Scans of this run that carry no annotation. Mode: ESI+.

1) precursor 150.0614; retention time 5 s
mass/charge	norm. int.
105.0323	35.1
131.9992	15.7
150.0588	100.0

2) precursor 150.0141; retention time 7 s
mass/charge	norm. int.
105.0323	100.0
110.0099	22.2
131.9947	24.7
147.0266	23.5

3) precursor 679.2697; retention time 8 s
mass/charge	norm. int.
157.1213	3.0
312.9491	2.8
337.0649	3.0
337.1044	36.0
338.1060	8.8
339.1274	4.9
347.9623	4.6
365.1364	100.0
366.1427	33.7
367.1314	6.9
368.9219	3.0
405.0024	3.9
415.8943	4.9
490.9074	4.2
512.9303	4.1
514.3453	6.2
554.9919	4.9
567.7178	3.2
584.3581	3.0
588.0038	3.7
603.0013	5.6
622.0319	4.2

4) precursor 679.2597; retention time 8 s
mass/charge	norm. int.
261.1178	5.7
337.1059	36.3
338.1119	8.3
347.9618	3.6
365.1388	100.0
365.7185	5.5
366.1396	31.3
430.4586	6.1
432.0250	5.7
434.9225	4.0
446.8286	4.2
449.9359	4.6
512.7738	3.6
512.9537	4.4
537.0748	5.7
548.0337	5.1
548.8817	3.6
587.7736	4.6
596.7758	4.7
605.0658	4.2
635.7981	4.9
643.9910	4.4

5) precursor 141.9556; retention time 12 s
mass/charge	norm. int.
84.0437	4.7
84.9548	9.1
84.9997	6.2
96.9678	100.0
102.9672	4.9
107.9470	6.4
112.9628	8.9
117.9434	16.5
125.9701	6.7
130.9760	13.1
131.0366	8.4
132.0284	4.9
132.9438	7.4
135.9532	5.2

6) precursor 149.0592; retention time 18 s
mass/charge	norm. int.
84.0399	15.2
102.0513	12.5
105.0314	7.6
106.0462	2.9
110.0044	1.7
113.0534	2.7
114.0207	2.8
115.0226	2.8
121.0255	2.9
126.0469	2.2
127.0313	5.1
128.0168	7.2
130.0464	16.4
130.0927	5.0
131.0361	2.4
131.0666	1.8
147.0702	1.7
149.0581	100.0

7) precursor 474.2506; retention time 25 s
mass/charge	norm. int.
86.0937	22.8
132.0994	100.0
134.1095	5.4
163.0741	24.5
179.0821	4.1
182.0015	5.0
217.0360	4.5
229.0168	4.3
258.0359	4.3
259.0942	4.5
262.1158	7.1
290.0898	4.5
291.0443	4.5
299.0508	5.7
301.0691	5.9
302.9640	5.5
337.0928	7.4
337.1202	7.4
345.1499	4.7
360.0414	6.9
365.1388	10.9
435.5331	5.5

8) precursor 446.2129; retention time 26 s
mass/charge	norm. int.
86.0938	11.6
87.0959	2.2
106.0443	2.6
116.0283	2.4
132.0989	100.0
133.0827	2.7
133.1042	11.0
134.0991	2.5
149.0592	18.3
177.1029	2.6
204.1185	2.2
210.9409	2.6
219.0523	2.7
227.0872	2.2
233.0763	8.8
244.0053	2.5
260.0533	2.2
304.0849	2.2
337.1048	2.5
338.1089	2.5
339.1613	2.9
358.0317	2.5

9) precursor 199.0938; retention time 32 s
mass/charge	norm. int.
86.0916	4.9
126.0519	5.1
131.0141	3.4
137.0230	4.2
146.9670	6.3
149.0753	5.3
151.0691	5.1
152.0392	4.8
155.0020	5.1
164.0732	4.8
166.0831	4.9
170.1230	3.6
173.0107	7.3
174.9622	6.5
181.0173	13.9
181.0524	4.2
182.0888	3.4
191.0178	9.1
197.0126	4.4
199.0938	100.0

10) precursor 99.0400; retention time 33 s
mass/charge	norm. int.
81.0221	5.2
99.0406	100.0

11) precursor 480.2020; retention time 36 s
mass/charge	norm. int.
105.0275	5.7
120.0762	38.8
121.0814	5.7
163.0786	6.7
166.0857	100.0
167.0876	10.4
171.0551	5.5
199.0695	15.9
214.9624	6.2
240.0848	6.2
247.0860	7.0
265.0706	5.7
277.0934	6.2
286.0671	6.5
301.0706	5.5
315.0405	8.2
335.9800	6.2
336.0401	9.2
337.0706	5.5
337.1039	22.4
359.0670	7.0
365.1337	8.5

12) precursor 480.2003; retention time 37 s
mass/charge	norm. int.
120.0783	31.3
121.0779	9.4
148.0762	5.4
149.0539	4.2
165.0524	4.0
166.0837	100.0
167.0883	12.0
233.0781	8.2
237.0611	4.2
238.0058	7.4
277.0584	5.2
284.1472	7.8
285.1165	5.6
299.9709	3.8
303.0906	5.0
320.0599	3.8
337.1075	19.8
343.1196	4.0
354.2089	4.2
365.1345	5.0
385.2271	4.4
478.1384	5.6

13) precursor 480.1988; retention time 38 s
mass/charge	norm. int.
120.0797	17.2
122.0735	3.5
166.0846	100.0
167.0903	17.2
183.0138	2.8
199.0772	3.7
233.7527	3.3
284.0269	3.5
296.8872	3.5
303.0110	5.3
307.1805	4.4
309.1371	7.0
319.0891	3.9
333.0059	9.3
337.1054	34.9
339.2230	4.0
349.1017	3.2
355.0171	4.0
382.9732	3.5
402.9631	3.2
441.1236	5.5
478.1524	3.0

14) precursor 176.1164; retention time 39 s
mass/charge	norm. int.
93.0664	10.8
110.9925	8.4
111.0742	6.1
113.0651	8.1
115.0684	28.5
123.9842	11.3
129.0145	6.7
129.0603	16.6
129.0938	5.8
130.0893	11.3
139.0720	16.3
157.0304	5.2
157.0800	14.5
158.9595	7.6
159.0740	10.8
162.0513	7.0
176.1171	100.0

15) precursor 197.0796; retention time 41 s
mass/charge	norm. int.
85.0587	10.4
136.9319	8.0
138.0674	7.3
151.0374	8.0
154.0861	9.4
154.9348	7.6
156.9596	10.1
165.0512	11.8
172.9371	5.6
179.0631	8.3
181.1198	7.3
190.9170	6.2
190.9466	5.9
197.0783	100.0

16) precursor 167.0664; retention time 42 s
mass/charge	norm. int.
84.9559	2.7
85.0612	1.4
95.0449	2.5
103.0436	1.4
107.0456	1.8
119.9069	2.0
120.0781	100.0
121.0812	16.7
130.9655	1.1
131.0497	2.8
149.0573	2.4
150.0577	1.6
151.0342	2.6
151.0905	1.7
162.0046	1.3
165.0207	1.4
167.0661	13.3

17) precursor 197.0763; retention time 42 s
mass/charge	norm. int.
89.0536	7.2
105.0266	7.5
121.0610	6.7
136.9299	5.3
144.0999	5.3
144.9628	9.2
148.0485	8.6
154.9260	6.9
167.0675	8.3
172.9476	5.3
174.9503	6.4
174.9732	11.7
179.0626	6.7
197.0774	100.0

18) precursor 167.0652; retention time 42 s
mass/charge	norm. int.
84.9388	4.7
84.9556	5.7
107.0469	5.4
112.0215	3.8
120.0537	3.9
120.0784	100.0
121.0719	6.5
123.0388	2.9
125.9789	2.9
131.0500	7.9
132.0228	5.2
143.9963	5.2
149.0523	3.2
155.0442	3.9
157.0394	4.8
163.0222	6.1
167.0660	69.7

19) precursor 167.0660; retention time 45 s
mass/charge	norm. int.
84.9560	6.9
109.0218	5.1
117.0163	6.1
120.0757	35.4
120.9787	4.8
121.0634	4.8
121.0818	4.6
125.9831	4.8
145.0699	6.9
146.9720	11.2
148.0754	5.4
150.0591	8.4
151.0374	5.6
152.0383	5.9
153.0434	9.4
163.0242	5.1
163.9609	7.9
167.0669	100.0

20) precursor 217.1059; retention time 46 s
mass/charge	norm. int.
95.0593	7.7
105.0313	27.3
111.0419	7.1
132.1033	11.0
134.0392	11.0
136.9137	8.0
145.0332	8.9
160.0541	8.3
169.9655	11.0
170.9947	6.5
171.0655	5.6
176.1213	22.9
178.0172	6.5
179.0023	6.5
193.0226	12.2
195.0473	7.4
195.9628	6.2
196.0519	7.4
198.1343	8.0
198.1555	7.7
200.9781	7.1
217.1033	100.0

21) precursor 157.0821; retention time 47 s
mass/charge	norm. int.
99.0394	12.0
115.9460	5.5
125.0089	7.6
135.9433	5.5
138.0430	12.0
139.0743	8.6
145.0456	7.9
157.0828	100.0

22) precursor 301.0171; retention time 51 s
mass/charge	norm. int.
144.0586	8.2
157.0840	20.7
159.0738	9.3
185.0833	27.1
186.0922	23.3
187.0932	11.7
204.0239	7.6
210.9526	10.2
219.0398	7.6
221.0604	100.0
222.0641	17.2
223.0526	14.6
225.9946	9.3
249.1152	7.3
267.1237	7.3
269.0672	7.9
269.1104	7.6
274.1353	9.0
291.1381	9.3
299.0315	7.9
299.1484	15.7
301.0146	25.4

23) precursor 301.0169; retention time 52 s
mass/charge	norm. int.
128.0458	5.8
151.0361	4.6
151.9700	4.6
157.0822	12.1
167.0589	5.4
168.0333	5.6
169.0547	5.0
169.0807	4.8
185.0780	7.7
204.0255	8.9
204.9691	6.7
221.0579	100.0
222.0607	29.1
223.0551	25.1
239.1090	6.4
254.0355	7.1
257.0220	6.7
261.1113	5.6
274.2499	5.2
277.0627	5.8
280.1325	5.2
301.0162	19.8

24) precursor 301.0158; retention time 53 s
mass/charge	norm. int.
119.0511	4.3
130.9899	2.8
157.0757	2.7
168.0137	3.2
170.0848	3.6
173.0524	2.9
185.0777	5.6
186.0878	12.4
195.9330	3.7
206.0257	2.8
211.0938	2.8
221.0582	100.0
222.0642	6.0
223.0580	10.2
230.0732	4.9
237.1465	2.6
243.0511	2.9
244.8687	3.6
249.9302	3.8
277.0229	2.7
299.1329	7.2
301.0127	19.5

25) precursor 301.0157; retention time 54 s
mass/charge	norm. int.
108.0694	3.6
151.0252	2.7
157.0336	3.5
157.0858	9.1
158.9717	2.7
162.0754	2.7
163.0381	3.5
185.0797	3.5
186.0395	3.2
186.0916	12.6
187.0892	4.8
204.0427	2.7
219.0218	5.1
221.0587	100.0
222.0190	2.8
222.0591	14.9
223.0552	11.3
231.0492	3.2
279.0504	3.2
283.0948	4.3
299.1310	4.7
301.0194	16.0

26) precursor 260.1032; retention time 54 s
mass/charge	norm. int.
84.0404	21.8
86.1032	26.7
105.0252	22.8
110.0694	53.5
111.0413	20.8
116.0364	22.8
121.0636	34.6
129.9702	27.7
147.1137	28.7
149.0070	20.8
162.0451	18.8
167.0262	24.8
198.8754	21.8
208.9363	23.8
214.0964	46.5
215.2008	27.7
230.9596	20.8
236.9821	19.8
241.1137	41.6
243.1345	37.6
245.0637	22.8
260.1052	100.0

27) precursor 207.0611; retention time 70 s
mass/charge	norm. int.
105.0306	13.9
149.0077	4.2
149.0581	3.7
157.0225	6.2
189.0607	5.3
203.0744	5.1
207.0625	100.0

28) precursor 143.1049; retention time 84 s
mass/charge	norm. int.
83.0781	5.4
85.0624	10.8
90.9427	4.6
91.0544	2.7
97.0975	13.7
97.9663	3.0
99.9519	1.8
102.0296	2.8
107.0853	5.6
107.1086	2.6
112.9541	2.4
118.0084	3.1
119.0546	2.1
125.0924	60.7
128.0470	2.5
143.1042	100.0

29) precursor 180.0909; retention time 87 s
mass/charge	norm. int.
118.0422	6.9
123.0105	9.2
125.1006	7.5
137.0515	4.9
147.0339	8.4
152.0692	6.6
159.9681	5.8
162.0799	28.0
167.0184	8.7
171.0855	100.0
172.0757	8.7
180.0883	50.9

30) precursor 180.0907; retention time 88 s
mass/charge	norm. int.
105.0276	5.1
107.0827	5.8
115.0072	8.1
124.0335	11.6
125.0924	4.6
125.9616	6.8
144.0571	10.6
155.0362	6.6
157.0332	7.1
159.0896	9.1
162.0828	14.4
166.0696	5.3
171.0565	11.9
171.0841	100.0
173.0885	9.4
176.9980	6.6
180.0902	63.8

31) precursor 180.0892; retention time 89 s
mass/charge	norm. int.
118.0431	4.7
118.0827	6.7
125.0936	5.5
127.0481	7.0
134.9968	4.5
140.9595	8.2
143.1123	7.5
144.0585	7.2
155.0392	13.9
159.0626	8.0
161.0558	6.5
164.1241	8.7
168.0907	7.7
170.8895	5.2
171.0847	100.0
173.0470	4.7
175.0237	5.7
180.0887	59.5

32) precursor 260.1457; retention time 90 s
mass/charge	norm. int.
85.0582	5.7
107.0787	6.3
125.0956	10.1
132.0966	14.3
143.1041	20.5
162.0779	5.9
167.0704	6.1
171.0839	40.2
173.0804	7.5
180.0910	100.0
184.9549	7.1
188.9866	8.4
193.0820	6.1
198.1139	6.3
199.0690	8.2
200.8903	5.9
201.1104	7.1
217.0703	11.1
231.0306	15.3
243.0280	12.4
244.1176	10.7
245.1035	7.1

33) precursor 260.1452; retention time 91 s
mass/charge	norm. int.
111.9550	5.2
114.0883	6.7
119.0819	7.0
125.0950	18.5
132.0984	30.0
141.0204	5.0
143.1088	15.9
150.0527	7.6
171.0851	51.3
172.1314	5.2
180.0903	100.0
181.0947	5.4
183.0237	7.6
194.9843	5.0
198.1265	7.2
199.0630	13.3
217.0767	12.6
225.1328	5.9
228.0092	5.7
236.0917	5.2
243.0332	14.6
244.1248	16.3

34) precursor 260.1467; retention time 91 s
mass/charge	norm. int.
85.0614	9.0
86.0911	20.1
119.9752	5.6
125.0958	20.4
130.0459	10.0
132.0994	13.7
143.1044	59.5
171.0841	94.0
171.8013	6.5
172.0694	5.3
174.9689	6.5
180.0903	100.0
181.0928	13.0
187.0110	6.5
197.1314	5.8
199.0617	11.3
217.0738	10.2
221.1182	5.3
227.0657	5.1
231.0862	13.0
237.0545	5.3
243.0258	8.3

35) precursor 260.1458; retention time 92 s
mass/charge	norm. int.
97.0985	5.1
125.0939	13.7
132.0940	5.6
143.1039	32.5
144.1022	3.9
153.0703	3.8
158.9588	3.6
162.0800	15.4
170.0646	3.8
171.0827	40.6
171.8008	3.9
176.9807	4.0
180.0880	100.0
181.0930	3.9
182.0918	4.3
183.1965	3.8
198.1196	4.3
199.0611	5.5
212.9969	3.8
217.0110	3.6
225.1443	3.8
243.0368	6.3

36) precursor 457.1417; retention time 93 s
mass/charge	norm. int.
125.0924	6.3
161.8687	6.3
183.0938	7.8
191.0650	14.4
208.0947	6.9
208.8520	8.8
234.0325	7.2
276.1032	9.7
279.0171	9.1
280.0324	11.0
285.0410	6.9
285.0632	14.1
292.1013	6.6
297.0359	53.3
298.0506	6.9
298.0808	6.6
299.0386	13.5
315.0439	100.0
411.0971	8.8
420.0183	6.6
455.2934	10.3
457.1461	19.8

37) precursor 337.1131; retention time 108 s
mass/charge	norm. int.
181.0457	4.7
181.0827	100.0
182.0857	13.1
217.0939	5.9
312.0599	4.9
333.0669	4.7
335.1844	7.3

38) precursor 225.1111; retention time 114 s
mass/charge	norm. int.
79.0504	6.6
84.9381	7.2
95.0828	7.2
110.9737	6.9
125.0581	4.7
141.9574	5.0
151.0792	8.6
155.9737	8.6
159.9649	8.0
165.0840	7.7
167.0875	6.1
181.0377	5.0
184.9630	8.8
188.9748	5.0
189.1624	5.0
190.0745	7.2
195.0492	7.7
198.0511	7.7
203.0529	7.5
207.0260	7.2
225.1093	100.0

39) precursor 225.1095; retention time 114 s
mass/charge	norm. int.
105.0273	5.2
109.0623	7.7
113.0590	5.5
131.0792	6.4
139.0385	4.6
147.0418	5.2
148.1088	5.2
153.0450	9.6
155.0816	7.5
168.0517	7.3
173.1313	4.6
179.9614	7.3
184.9689	4.3
189.1446	4.8
191.0321	5.0
196.0681	5.0
203.0551	6.8
207.0995	3.6
209.1462	6.6
214.0208	5.9
219.0517	5.2
225.1092	100.0

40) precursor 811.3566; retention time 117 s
mass/charge	norm. int.
239.1170	9.1
240.1208	5.8
253.1245	6.0
337.0930	10.7
421.9474	7.3
445.1345	7.1
452.0371	5.8
464.8498	7.1
467.9806	6.9
515.0988	6.0
531.5139	6.7
536.0354	6.9
536.2472	9.8
567.2294	7.1
628.6268	6.9
638.1114	8.0
654.2737	8.7
665.2725	11.6
696.4984	6.9
722.2856	6.5
767.1624	9.4
811.3632	100.0

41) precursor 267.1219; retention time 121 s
mass/charge	norm. int.
81.0662	9.3
99.0395	17.6
111.0338	9.3
121.0352	6.6
145.0811	7.9
146.1239	7.0
170.0778	6.3
186.0912	11.6
206.0379	8.6
206.1142	7.0
207.0640	6.3
209.0696	6.6
217.9655	7.0
221.0712	12.9
237.0714	6.3
249.0887	7.0
249.1456	6.6
250.1395	6.6
256.0652	9.3
265.1013	7.9
265.1357	7.3
267.1251	100.0

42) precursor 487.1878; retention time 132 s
mass/charge	norm. int.
114.0650	5.3
121.0993	6.0
126.1262	47.5
155.0700	5.0
172.1076	4.9
184.0687	7.3
223.1052	6.0
239.1307	5.7
245.1877	5.3
267.1208	12.8
283.1472	10.7
285.1670	16.9
286.1679	6.3
299.0374	5.3
327.1165	5.0
337.1069	13.8
408.1374	6.2
472.0139	5.0
479.6682	5.5
485.1295	8.8
485.1787	7.8
487.1872	100.0

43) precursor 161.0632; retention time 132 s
mass/charge	norm. int.
100.9892	3.7
115.0706	3.3
116.0300	5.6
117.0339	3.2
118.0255	5.1
137.0408	4.9
138.0427	16.6
139.0312	9.1
139.0499	15.1
141.1178	2.7
141.9541	3.8
143.0710	4.6
148.0349	3.5
148.0515	5.7
159.0743	3.5
161.0636	100.0

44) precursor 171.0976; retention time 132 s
mass/charge	norm. int.
107.0844	5.0
110.0251	5.3
111.0474	2.7
111.0749	3.2
126.0518	4.8
127.0301	3.3
136.9863	5.0
140.0268	4.7
142.0520	4.0
147.9976	3.3
150.0278	5.5
153.0849	13.5
165.0046	4.8
169.0242	3.7
169.0793	3.7
171.0979	100.0

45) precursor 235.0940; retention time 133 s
mass/charge	norm. int.
95.0792	13.3
111.0803	6.0
123.0424	7.7
163.1027	6.0
167.0598	6.3
181.0550	10.7
181.1242	12.0
185.0447	9.7
190.0830	7.7
190.1386	14.3
191.0148	6.0
195.0602	7.3
199.1252	6.3
201.0678	7.7
209.0601	7.3
217.0392	6.3
217.1055	7.0
218.0529	7.3
224.0910	15.3
230.0737	6.0
233.0812	9.7
235.0959	100.0

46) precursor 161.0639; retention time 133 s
mass/charge	norm. int.
134.9962	5.2
138.0428	17.6
139.0348	7.7
143.0435	4.5
147.9628	4.1
150.0450	10.6
152.9962	4.7
161.0630	100.0

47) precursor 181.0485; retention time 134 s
mass/charge	norm. int.
99.9461	4.3
111.0771	6.8
113.0600	6.0
123.0344	7.5
135.0822	4.9
136.0465	6.4
136.1064	4.0
137.0229	6.0
138.0252	4.3
142.0163	3.6
162.0512	4.9
165.0878	5.3
181.0467	100.0

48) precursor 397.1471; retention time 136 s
mass/charge	norm. int.
112.0820	4.5
186.0882	6.9
197.1151	6.9
217.0644	6.3
219.0747	5.1
225.0935	9.5
225.1149	4.5
233.1427	4.9
234.0899	5.1
235.0851	4.5
250.1104	4.7
253.0640	5.7
263.1310	5.3
275.0310	5.5
277.1126	6.5
290.1173	7.1
304.1036	6.5
357.7772	6.5
373.1122	7.5
378.0741	5.1
379.1635	7.9
397.1454	100.0

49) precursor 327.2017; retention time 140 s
mass/charge	norm. int.
89.0567	24.9
120.0826	12.3
126.0921	11.3
133.0834	100.0
177.1104	15.0
195.1000	10.2
219.0993	11.6
239.1512	13.3
239.1806	10.2
241.1572	10.2
249.1076	12.3
261.0855	15.0
265.1645	15.4
285.1323	10.9
293.1803	13.6
307.1488	26.6
309.1525	14.0
315.1260	11.9
325.1334	14.0
325.1646	59.4
325.2023	11.9
325.2713	17.1

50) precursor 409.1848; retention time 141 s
mass/charge	norm. int.
166.0555	6.5
170.0596	4.4
182.0799	5.2
211.0883	6.2
212.0094	4.3
226.0790	4.4
251.1179	6.8
266.0745	4.6
277.1425	4.3
315.0914	6.5
323.1010	4.7
325.1146	4.4
333.0957	5.2
336.1436	4.3
337.0847	5.5
341.1057	6.2
347.1796	4.9
389.1218	7.2
391.0525	4.9
391.1956	8.8
407.1929	19.9
409.1852	100.0

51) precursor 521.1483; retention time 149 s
mass/charge	norm. int.
126.1256	49.1
127.1263	4.9
211.1808	1.5
267.1580	1.5
279.1206	2.6
281.1371	2.7
283.1517	2.1
359.1713	2.1
361.1776	1.3
457.1506	100.0
458.1526	16.8
459.1493	25.9
460.1491	3.6
521.1496	71.5

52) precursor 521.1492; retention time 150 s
mass/charge	norm. int.
126.1248	65.3
127.1278	5.8
171.1474	2.0
211.1811	2.6
267.1584	1.1
281.1367	1.0
289.1685	2.7
337.1086	2.3
359.1736	2.7
377.1876	1.4
421.1727	1.1
457.1497	100.0
458.1538	24.0
459.1493	34.2
460.1480	4.4
503.1530	1.0
521.1489	54.2

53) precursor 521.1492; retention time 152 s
mass/charge	norm. int.
126.1260	62.3
127.1279	10.9
181.0469	5.0
210.1707	2.8
211.1818	2.5
245.1397	2.6
267.1220	2.9
267.1563	2.5
279.1227	6.3
281.1357	7.5
283.1507	5.5
291.1629	2.5
299.1534	2.8
329.1007	2.5
337.1058	4.9
359.1735	3.8
432.1657	2.7
457.1509	100.0
458.1510	22.6
459.1488	30.7
460.1496	4.7
521.1487	63.9

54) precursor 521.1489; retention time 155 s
mass/charge	norm. int.
126.1253	44.2
127.1290	4.7
211.1818	1.6
267.1541	1.3
289.1690	2.6
359.1736	2.4
457.1512	100.0
458.1544	24.0
459.1494	30.9
460.1513	3.7
503.3052	1.3
521.1495	54.3

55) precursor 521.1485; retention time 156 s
mass/charge	norm. int.
126.1251	43.1
127.1283	4.7
211.1792	1.6
289.1698	1.7
359.1763	1.3
457.1511	100.0
458.1537	22.4
459.1486	29.9
460.1504	3.8
521.1486	63.8

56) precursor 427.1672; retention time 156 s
mass/charge	norm. int.
112.1093	35.5
151.0748	10.3
155.0676	7.6
161.1029	5.7
224.0647	8.2
229.1035	6.0
251.1216	10.6
252.0557	13.1
258.0854	10.4
267.1568	6.2
308.1866	7.0
335.0925	5.3
341.6501	6.0
347.1678	7.5
363.1662	100.0
364.1634	12.9
365.1661	33.6
366.1888	5.7
409.1805	5.4
425.1465	6.0
425.2173	32.2
427.1610	25.3

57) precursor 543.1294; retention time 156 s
mass/charge	norm. int.
89.0546	18.2
126.1247	58.5
133.0852	49.9
177.1105	52.1
181.0514	27.4
185.0403	17.6
221.1393	17.0
257.0433	36.3
281.1366	23.6
283.1548	32.6
311.1451	18.2
337.1035	100.0
338.1192	18.7
409.0935	95.9
410.0939	20.2
443.1568	58.5
479.1330	37.5
540.1251	17.6
540.2750	37.7
541.1334	53.3
541.2618	21.9
543.1293	91.7

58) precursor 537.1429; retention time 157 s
mass/charge	norm. int.
126.1250	35.3
170.1160	24.4
171.1199	3.5
181.0458	9.2
209.1656	4.2
226.1660	11.8
227.1728	12.4
241.1541	9.4
249.1111	8.2
261.1354	7.4
285.0219	6.2
305.1637	15.2
307.1601	4.7
337.1049	4.0
375.1700	4.3
377.1822	4.0
457.1451	3.1
473.1453	38.1
474.1470	10.1
475.1425	16.8
535.1443	35.2
537.1461	100.0

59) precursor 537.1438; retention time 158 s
mass/charge	norm. int.
126.1245	23.9
170.1158	23.5
181.0492	9.3
209.1615	6.3
211.1694	32.7
226.1664	9.9
227.1780	21.9
228.1792	6.1
241.1548	7.0
249.1105	9.8
265.1060	5.8
267.1599	14.5
281.1355	17.3
285.0218	8.6
305.1625	15.8
377.1773	5.4
393.1748	5.5
473.1505	32.9
474.1489	10.0
475.1401	9.8
535.1423	33.1
537.1440	100.0

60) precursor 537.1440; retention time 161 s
mass/charge	norm. int.
126.1253	19.3
127.1273	2.0
170.1164	15.7
209.1634	2.4
226.1669	10.5
227.1757	17.2
228.1782	2.4
241.1553	2.1
261.1336	2.2
267.1552	1.8
305.1642	13.6
306.1638	3.3
307.1577	6.4
375.1693	4.5
377.1651	1.8
377.1884	1.9
393.1767	2.6
455.1408	2.0
473.1455	45.6
474.1510	7.2
475.1441	13.9
537.1432	100.0

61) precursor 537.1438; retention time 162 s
mass/charge	norm. int.
126.1246	20.3
127.1280	4.0
170.1163	18.9
171.1212	3.3
209.1634	6.9
226.1676	15.1
227.1761	21.6
228.1762	6.0
241.1525	3.9
261.1371	3.9
267.1561	9.2
304.1577	3.9
305.1627	23.2
306.1656	4.6
307.1595	6.2
375.1700	6.9
393.1802	4.1
473.1446	59.4
474.1492	14.4
475.1394	16.2
476.1451	3.2
537.1437	100.0

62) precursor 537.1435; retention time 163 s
mass/charge	norm. int.
126.1255	14.8
170.1145	9.6
209.1634	9.2
226.1662	16.9
227.1733	27.9
228.1776	5.7
241.1563	5.8
261.1378	8.3
267.1552	14.3
293.1368	4.7
305.1644	16.1
307.1611	3.6
339.1902	4.0
375.1685	14.2
377.1638	5.6
393.1748	8.1
455.1353	13.2
473.1458	83.3
474.1489	14.0
475.1429	24.8
476.1465	3.9
537.1431	100.0

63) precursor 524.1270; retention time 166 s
mass/charge	norm. int.
126.1255	100.0
127.1294	8.8
267.1615	6.8
318.0269	4.5
321.1779	6.0
393.1844	7.5
407.1739	4.3
441.1164	4.5
443.1544	14.5
457.1540	26.2
458.1697	7.0
459.1404	7.4
460.1509	5.4
479.1292	5.2
491.1591	37.6
505.1554	69.3
506.1573	15.4
507.1358	23.6
508.1424	6.1
521.1537	6.0
522.1493	4.5
524.1273	35.9

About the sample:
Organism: Homo sapiens
Instrument: maXis
Material: skin
Clinical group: healthy
Data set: DrugMetabolism
Accession: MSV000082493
